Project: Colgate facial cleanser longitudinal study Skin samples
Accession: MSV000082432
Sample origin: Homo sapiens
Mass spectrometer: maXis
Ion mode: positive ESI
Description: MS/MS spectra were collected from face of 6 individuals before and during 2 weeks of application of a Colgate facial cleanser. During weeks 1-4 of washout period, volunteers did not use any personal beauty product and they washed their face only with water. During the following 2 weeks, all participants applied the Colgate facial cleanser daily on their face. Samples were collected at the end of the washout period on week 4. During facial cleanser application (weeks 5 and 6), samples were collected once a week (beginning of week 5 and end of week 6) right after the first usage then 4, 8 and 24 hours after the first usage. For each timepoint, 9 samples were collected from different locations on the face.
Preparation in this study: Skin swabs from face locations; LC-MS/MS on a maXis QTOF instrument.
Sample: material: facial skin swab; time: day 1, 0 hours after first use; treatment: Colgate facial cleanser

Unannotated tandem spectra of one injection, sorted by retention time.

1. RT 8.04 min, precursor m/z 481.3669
{97.103 → 251; 119.089 → 158; 121.104 → 114; 135.076 → 134; 153.085 → 213; 193.088 → 143; 195.124 → 196; 207.096 → 105; 223.127 → 318; 229.062 → 155; 239.082 → 143; 239.173 → 149; 261.237 → 146; 263.245 → 117; 265.115 → 152; 297.215 → 152; 303.311 → 131; 305.258 → 202; 419.391 → 190; 436.337 → 123; 445.370 → 108; 463.349 → 175; 463.412 → 362; 464.382 → 289; 478.356 → 304; 479.266 → 485; 479.355 → 789; 481.366 → 999}

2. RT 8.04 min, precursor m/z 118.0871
{118.086 → 999}

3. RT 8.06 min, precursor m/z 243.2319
{89.061 → 74; 117.091 → 71; 124.087 → 70; 179.103 → 103; 209.144 → 91; 216.126 → 64; 225.147 → 43; 227.123 → 58; 243.235 → 999}

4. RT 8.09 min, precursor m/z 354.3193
{93.036 → 155; 95.087 → 182; 126.130 → 150; 129.094 → 140; 131.087 → 103; 162.137 → 171; 174.132 → 76; 179.181 → 95; 207.175 → 192; 222.056 → 153; 251.187 → 129; 271.173 → 195; 274.267 → 127; 284.089 → 158; 288.092 → 148; 295.149 → 119; 295.258 → 150; 307.267 → 129; 308.264 → 103; 310.315 → 163; 313.287 → 71; 329.061 → 90; 331.309 → 427; 332.306 → 622; 333.303 → 145; 349.316 → 69; 352.263 → 108; 354.318 → 999}

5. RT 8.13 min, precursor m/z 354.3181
{131.088 → 159; 181.187 → 232; 185.071 → 122; 222.055 → 167; 243.101 → 228; 246.152 → 228; 253.228 → 102; 265.906 → 45; 279.227 → 143; 313.291 → 783; 314.292 → 236; 321.288 → 196; 324.325 → 999; 325.021 → 77; 331.303 → 179; 332.301 → 98; 333.308 → 151; 335.285 → 171; 349.321 → 224; 352.176 → 135}

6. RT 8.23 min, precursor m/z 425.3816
{109.099 → 228; 133.104 → 361; 136.989 → 153; 137.059 → 203; 153.096 → 174; 154.166 → 211; 167.110 → 294; 176.155 → 182; 181.080 → 220; 190.164 → 191; 191.178 → 182; 229.114 → 199; 239.111 → 249; 245.055 → 216; 265.251 → 249; 273.215 → 211; 281.267 → 290; 324.322 → 390; 351.142 → 228; 360.212 → 195; 361.202 → 153; 379.208 → 162; 382.280 → 195; 391.337 → 207; 407.366 → 278; 421.253 → 290; 423.316 → 518; 425.379 → 999}

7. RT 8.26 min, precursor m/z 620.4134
{133.086 → 36; 139.149 → 14; 177.112 → 34; 188.103 → 15; 199.097 → 12; 221.140 → 19; 239.156 → 9; 243.147 → 9; 243.940 → 12; 284.182 → 10; 292.923 → 9; 336.259 → 10; 341.348 → 10; 377.217 → 16; 380.777 → 9; 385.376 → 13; 424.808 → 12; 507.280 → 11; 609.426 → 19; 609.912 → 30; 613.333 → 11; 617.452 → 13; 617.934 → 99; 618.436 → 147; 620.410 → 999}

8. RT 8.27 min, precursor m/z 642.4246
{83.088 → 145; 87.049 → 152; 95.085 → 113; 160.119 → 120; 161.132 → 104; 166.062 → 129; 177.111 → 223; 191.142 → 120; 199.114 → 136; 203.128 → 246; 210.162 → 159; 221.139 → 118; 230.152 → 106; 231.147 → 145; 235.199 → 110; 259.239 → 110; 281.244 → 154; 283.264 → 467; 307.269 → 124; 317.171 → 209; 325.315 → 118; 331.177 → 131; 337.150 → 129; 343.304 → 166; 485.392 → 117; 639.960 → 106; 640.453 → 239; 642.434 → 999}

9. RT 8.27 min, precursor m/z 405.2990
{142.087 → 117; 149.055 → 99; 161.079 → 123; 195.133 → 114; 225.148 → 104; 249.035 → 73; 271.245 → 82; 335.177 → 43; 385.326 → 78; 387.265 → 142; 403.170 → 80; 403.196 → 86; 403.287 → 155; 403.351 → 86; 405.298 → 999}

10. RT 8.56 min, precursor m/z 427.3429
{95.082 → 368; 107.084 → 307; 119.087 → 703; 125.094 → 312; 137.137 → 536; 145.102 → 357; 161.098 → 586; 164.080 → 312; 177.174 → 380; 181.081 → 346; 187.159 → 625; 191.145 → 999; 203.172 → 335; 213.170 → 474; 233.229 → 619; 244.226 → 312; 245.230 → 340; 255.212 → 380; 275.238 → 301; 287.267 → 301; 315.112 → 335; 362.358 → 346; 407.346 → 631; 408.358 → 653; 411.368 → 664; 425.293 → 407; 425.362 → 926; 427.340 → 820}

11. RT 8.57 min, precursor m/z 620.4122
{157.120 → 541; 165.125 → 269; 172.126 → 288; 191.067 → 454; 221.113 → 340; 226.063 → 217; 244.929 → 225; 254.934 → 233; 267.949 → 261; 272.272 → 209; 277.180 → 233; 289.950 → 375; 290.942 → 213; 291.156 → 284; 303.199 → 257; 309.993 → 233; 333.157 → 221; 337.169 → 316; 347.140 → 229; 351.951 → 265; 363.227 → 288; 393.977 → 584; 419.311 → 217; 558.021 → 482; 617.388 → 233; 617.433 → 691; 617.494 → 332; 618.438 → 999}

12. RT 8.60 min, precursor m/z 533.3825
{86.102 → 63; 136.061 → 58; 137.133 → 57; 142.093 → 71; 151.113 → 60; 163.081 → 84; 169.191 → 55; 177.114 → 107; 219.203 → 68; 239.149 → 55; 251.047 → 68; 273.200 → 65; 277.177 → 66; 281.264 → 69; 282.285 → 145; 292.124 → 73; 297.255 → 57; 297.286 → 63; 298.275 → 80; 299.281 → 56; 360.336 → 63; 473.323 → 78; 495.393 → 66; 498.992 → 60; 516.479 → 56; 531.360 → 88; 531.407 → 199; 533.382 → 999}

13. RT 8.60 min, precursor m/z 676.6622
{87.045 → 251; 109.066 → 119; 117.092 → 230; 168.110 → 164; 175.137 → 142; 203.129 → 284; 233.172 → 129; 235.133 → 150; 255.233 → 121; 263.240 → 216; 280.266 → 293; 281.257 → 148; 291.225 → 145; 298.280 → 277; 305.176 → 134; 309.128 → 164; 319.180 → 126; 329.164 → 140; 368.388 → 118; 396.420 → 155; 408.205 → 148; 438.421 → 135; 658.643 → 126; 673.459 → 313; 673.495 → 201; 674.472 → 119; 674.494 → 134; 676.654 → 999}

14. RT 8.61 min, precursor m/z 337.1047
{121.003 → 24; 195.103 → 85; 233.221 → 38; 239.072 → 75; 261.108 → 47; 312.081 → 62; 317.176 → 75; 319.301 → 56; 320.291 → 58; 321.303 → 78; 322.330 → 100; 335.218 → 132; 337.107 → 999}

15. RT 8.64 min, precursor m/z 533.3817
{93.067 → 18; 97.101 → 25; 107.088 → 25; 109.066 → 20; 165.129 → 21; 193.127 → 36; 203.119 → 21; 205.166 → 21; 221.117 → 20; 246.175 → 18; 253.136 → 18; 269.199 → 21; 272.256 → 34; 275.123 → 22; 280.256 → 39; 293.080 → 31; 296.261 → 48; 327.186 → 22; 327.330 → 24; 337.272 → 23; 363.167 → 20; 407.316 → 24; 476.380 → 19; 530.423 → 18; 531.260 → 19; 531.375 → 88; 531.429 → 28; 533.382 → 999}

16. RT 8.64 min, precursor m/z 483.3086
{99.083 → 120; 121.102 → 104; 142.163 → 73; 166.097 → 95; 175.110 → 106; 181.087 → 91; 181.124 → 81; 181.201 → 66; 194.127 → 91; 195.141 → 102; 213.135 → 102; 217.162 → 132; 222.122 → 68; 255.216 → 100; 281.248 → 143; 299.087 → 118; 301.268 → 158; 308.194 → 125; 365.271 → 59; 407.201 → 79; 468.406 → 81; 481.211 → 66; 481.252 → 98; 481.278 → 111; 481.379 → 90; 481.428 → 63; 481.565 → 77; 483.308 → 999}

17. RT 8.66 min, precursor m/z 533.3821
{101.071 → 61; 114.068 → 76; 115.076 → 80; 173.138 → 58; 177.170 → 62; 195.142 → 70; 197.084 → 66; 227.124 → 59; 233.124 → 65; 233.208 → 106; 249.044 → 59; 249.144 → 66; 253.111 → 60; 253.137 → 81; 261.246 → 59; 263.251 → 53; 275.124 → 61; 277.217 → 76; 280.259 → 155; 296.265 → 70; 297.263 → 128; 298.270 → 70; 313.287 → 66; 383.268 → 52; 398.386 → 60; 475.294 → 57; 531.399 → 120; 533.380 → 999}

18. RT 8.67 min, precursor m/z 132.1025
{86.097 → 166; 132.103 → 999}

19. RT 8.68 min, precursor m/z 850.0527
{223.065 → 40; 227.932 → 75; 232.926 → 40; 233.175 → 37; 236.965 → 87; 245.940 → 41; 248.916 → 37; 257.945 → 54; 299.930 → 42; 319.937 → 44; 320.920 → 40; 347.996 → 38; 431.957 → 37; 432.933 → 47; 451.956 → 68; 479.301 → 45; 503.472 → 49; 523.960 → 61; 543.966 → 92; 553.335 → 38; 563.970 → 57; 655.980 → 54; 675.982 → 136; 807.999 → 999; 809.004 → 231; 810.023 → 61; 847.472 → 44; 850.052 → 265}

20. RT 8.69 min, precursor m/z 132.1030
{86.094 → 344; 132.103 → 999}

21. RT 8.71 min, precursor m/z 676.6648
{87.042 → 108; 97.065 → 102; 101.098 → 104; 117.094 → 125; 118.127 → 105; 190.130 → 104; 263.244 → 132; 270.963 → 99; 280.271 → 353; 281.260 → 125; 295.225 → 99; 298.271 → 230; 299.277 → 101; 326.313 → 163; 365.131 → 196; 380.190 → 139; 418.228 → 114; 419.245 → 126; 420.258 → 117; 420.411 → 105; 466.467 → 156; 574.440 → 107; 588.480 → 105; 658.663 → 172; 673.460 → 240; 674.468 → 310; 674.510 → 323; 676.663 → 999}

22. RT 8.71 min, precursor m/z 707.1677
{85.104 → 160; 87.042 → 197; 99.086 → 184; 126.103 → 160; 127.079 → 153; 143.096 → 245; 175.130 → 153; 176.133 → 120; 203.122 → 193; 223.063 → 134; 233.185 → 186; 241.947 → 153; 249.116 → 173; 251.195 → 127; 263.165 → 131; 287.001 → 267; 311.145 → 120; 327.204 → 140; 356.189 → 158; 371.104 → 149; 416.286 → 145; 478.488 → 166; 503.342 → 149; 653.147 → 147; 704.582 → 134; 705.198 → 184; 705.488 → 486; 707.171 → 999}

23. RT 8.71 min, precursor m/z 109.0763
{88.022 → 47; 109.076 → 999}

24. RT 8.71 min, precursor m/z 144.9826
{121.965 → 983; 144.980 → 999}

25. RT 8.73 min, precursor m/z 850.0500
{97.066 → 47; 101.095 → 48; 167.063 → 44; 175.988 → 66; 182.975 → 65; 228.911 → 82; 246.918 → 47; 248.915 → 45; 259.961 → 81; 283.265 → 81; 287.978 → 42; 299.202 → 46; 299.939 → 47; 338.930 → 41; 409.232 → 47; 471.966 → 74; 515.958 → 43; 543.965 → 63; 592.048 → 46; 602.485 → 42; 676.003 → 64; 691.482 → 46; 808.002 → 999; 809.009 → 107; 809.999 → 88; 847.583 → 71; 847.630 → 55; 850.049 → 429}

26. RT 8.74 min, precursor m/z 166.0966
{124.958 → 213; 125.068 → 160; 166.095 → 999}

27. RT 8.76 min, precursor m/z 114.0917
{96.080 → 92; 114.090 → 999}

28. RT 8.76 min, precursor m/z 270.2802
{97.061 → 159; 123.079 → 125; 137.054 → 195; 169.099 → 122; 171.064 → 200; 177.090 → 180; 202.075 → 146; 229.039 → 148; 230.147 → 135; 268.276 → 151; 270.283 → 999}

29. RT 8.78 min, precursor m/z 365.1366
{87.040 → 118; 89.058 → 72; 175.138 → 110; 185.092 → 60; 205.081 → 53; 209.154 → 53; 230.005 → 139; 251.046 → 51; 261.181 → 69; 284.220 → 47; 284.304 → 93; 295.065 → 69; 296.290 → 83; 345.280 → 75; 347.057 → 75; 347.315 → 94; 349.298 → 89; 350.257 → 97; 363.156 → 133; 363.230 → 64; 363.250 → 64; 365.139 → 999}

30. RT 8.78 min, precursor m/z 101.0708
{100.101 → 135; 101.072 → 999}

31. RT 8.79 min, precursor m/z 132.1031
{116.967 → 281; 126.961 → 211; 132.104 → 999}

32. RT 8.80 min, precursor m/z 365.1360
{149.137 → 96; 187.138 → 74; 195.130 → 84; 203.132 → 78; 241.148 → 71; 244.075 → 71; 273.265 → 43; 284.286 → 70; 297.246 → 33; 305.130 → 47; 307.152 → 67; 309.134 → 92; 347.172 → 61; 347.249 → 62; 363.178 → 105; 363.218 → 87; 365.138 → 999}

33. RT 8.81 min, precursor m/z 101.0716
{100.053 → 408; 100.077 → 999; 101.034 → 170; 101.064 → 301}

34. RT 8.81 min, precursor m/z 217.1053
{80.949 → 285; 152.882 → 49; 217.105 → 999}

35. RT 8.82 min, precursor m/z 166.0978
{165.095 → 158; 165.113 → 200; 166.100 → 999}

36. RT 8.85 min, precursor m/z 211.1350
{101.062 → 311; 105.067 → 241; 107.084 → 215; 127.080 → 250; 151.112 → 140; 174.140 → 276; 175.108 → 228; 193.123 → 412; 194.119 → 83; 211.131 → 999}

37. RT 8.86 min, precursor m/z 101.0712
{100.059 → 108; 101.035 → 124; 101.071 → 999}

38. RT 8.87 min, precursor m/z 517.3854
{98.102 → 79; 124.085 → 53; 167.110 → 55; 190.157 → 54; 195.146 → 40; 196.145 → 61; 209.117 → 67; 225.172 → 86; 231.102 → 44; 233.116 → 527; 233.165 → 35; 235.135 → 87; 236.134 → 89; 259.168 → 43; 261.149 → 62; 262.134 → 50; 277.144 → 51; 289.167 → 57; 292.224 → 57; 299.061 → 43; 305.200 → 62; 340.300 → 69; 383.003 → 40; 455.291 → 51; 470.314 → 63; 515.309 → 77; 515.352 → 149; 517.391 → 999}

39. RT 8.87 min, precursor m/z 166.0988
{104.053 → 238; 105.071 → 332; 166.098 → 999}

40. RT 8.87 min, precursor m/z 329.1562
{97.060 → 124; 98.985 → 165; 107.087 → 41; 125.099 → 185; 133.098 → 150; 153.176 → 207; 213.168 → 204; 222.081 → 127; 255.115 → 95; 283.144 → 143; 293.164 → 207; 309.259 → 194; 311.310 → 99; 327.344 → 89; 329.156 → 999}

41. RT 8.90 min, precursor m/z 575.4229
{139.073 → 165; 141.095 → 159; 143.104 → 173; 159.122 → 159; 177.099 → 206; 183.102 → 178; 191.106 → 148; 191.177 → 162; 205.151 → 165; 223.094 → 167; 237.120 → 203; 253.212 → 239; 259.165 → 178; 269.168 → 151; 283.264 → 176; 309.127 → 145; 319.186 → 999; 320.197 → 285; 323.293 → 200; 326.396 → 219; 329.206 → 178; 333.199 → 156; 337.281 → 198; 350.206 → 148; 354.178 → 148; 378.236 → 277; 559.490 → 162; 573.434 → 258}

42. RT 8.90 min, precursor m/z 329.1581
{119.091 → 332; 135.079 → 244; 198.067 → 127; 202.165 → 162; 209.152 → 194; 215.142 → 286; 283.141 → 166; 285.148 → 254; 287.129 → 251; 327.140 → 127; 327.171 → 180; 329.159 → 999}

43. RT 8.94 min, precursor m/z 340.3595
{111.108 → 90; 135.082 → 67; 156.111 → 69; 172.167 → 84; 195.142 → 68; 227.088 → 63; 237.151 → 81; 256.275 → 25; 258.160 → 62; 267.004 → 13; 303.312 → 63; 338.110 → 70; 338.333 → 27; 340.360 → 999}

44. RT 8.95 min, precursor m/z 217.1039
{198.154 → 999}

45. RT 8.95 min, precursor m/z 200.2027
{109.106 → 308; 114.089 → 147; 139.077 → 236; 157.999 → 165; 181.083 → 118; 183.125 → 211; 200.200 → 999}

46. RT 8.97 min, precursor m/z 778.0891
{87.045 → 100; 95.047 → 115; 102.069 → 91; 167.107 → 91; 175.073 → 91; 179.070 → 99; 182.108 → 94; 184.074 → 129; 203.132 → 112; 207.135 → 121; 231.105 → 88; 266.929 → 128; 269.259 → 90; 270.258 → 93; 281.252 → 90; 297.935 → 179; 299.931 → 109; 314.282 → 111; 317.942 → 117; 334.253 → 121; 449.962 → 162; 452.929 → 90; 693.995 → 999; 694.987 → 320; 705.459 → 93; 736.030 → 387; 737.058 → 126; 775.521 → 159}

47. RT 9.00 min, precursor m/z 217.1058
{159.120 → 318; 174.188 → 301; 217.104 → 999}

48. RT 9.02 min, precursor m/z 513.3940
{109.102 → 206; 112.119 → 190; 177.161 → 203; 180.110 → 228; 189.164 → 309; 190.175 → 156; 191.180 → 999; 192.186 → 178; 201.161 → 153; 203.179 → 312; 204.183 → 215; 205.190 → 319; 224.170 → 181; 231.208 → 197; 249.188 → 175; 256.265 → 184; 263.200 → 412; 264.268 → 156; 285.265 → 231; 342.284 → 269; 344.176 → 150; 453.377 → 209; 469.292 → 212; 487.814 → 178; 492.428 → 197; 510.480 → 362; 511.379 → 156; 513.398 → 512}

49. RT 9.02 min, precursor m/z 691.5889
{117.091 → 874; 157.122 → 807; 171.101 → 682; 175.133 → 548; 193.087 → 538; 207.102 → 711; 231.174 → 548; 233.174 → 557; 233.185 → 682; 239.177 → 413; 253.157 → 442; 253.221 → 442; 255.235 → 528; 265.269 → 528; 291.226 → 615; 293.177 → 816; 309.273 → 855; 310.239 → 471; 313.200 → 422; 397.394 → 711; 409.357 → 567; 411.364 → 519; 417.255 → 480; 437.270 → 490; 459.367 → 432; 644.470 → 509; 689.454 → 999; 689.512 → 461}

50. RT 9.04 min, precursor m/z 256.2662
{141.088 → 257; 159.114 → 201; 195.143 → 219; 219.209 → 229; 221.158 → 224; 237.144 → 261; 239.166 → 224; 256.266 → 999}

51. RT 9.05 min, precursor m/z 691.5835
{87.045 → 156; 97.103 → 76; 117.090 → 119; 118.090 → 47; 135.096 → 49; 175.133 → 68; 177.158 → 48; 193.086 → 54; 233.175 → 79; 255.228 → 83; 264.270 → 64; 273.206 → 56; 280.158 → 46; 283.269 → 48; 297.179 → 68; 311.271 → 48; 331.213 → 52; 337.273 → 61; 372.202 → 50; 381.341 → 58; 386.318 → 48; 401.242 → 62; 405.237 → 47; 425.319 → 63; 688.498 → 56; 688.625 → 48; 689.479 → 107; 691.582 → 999}
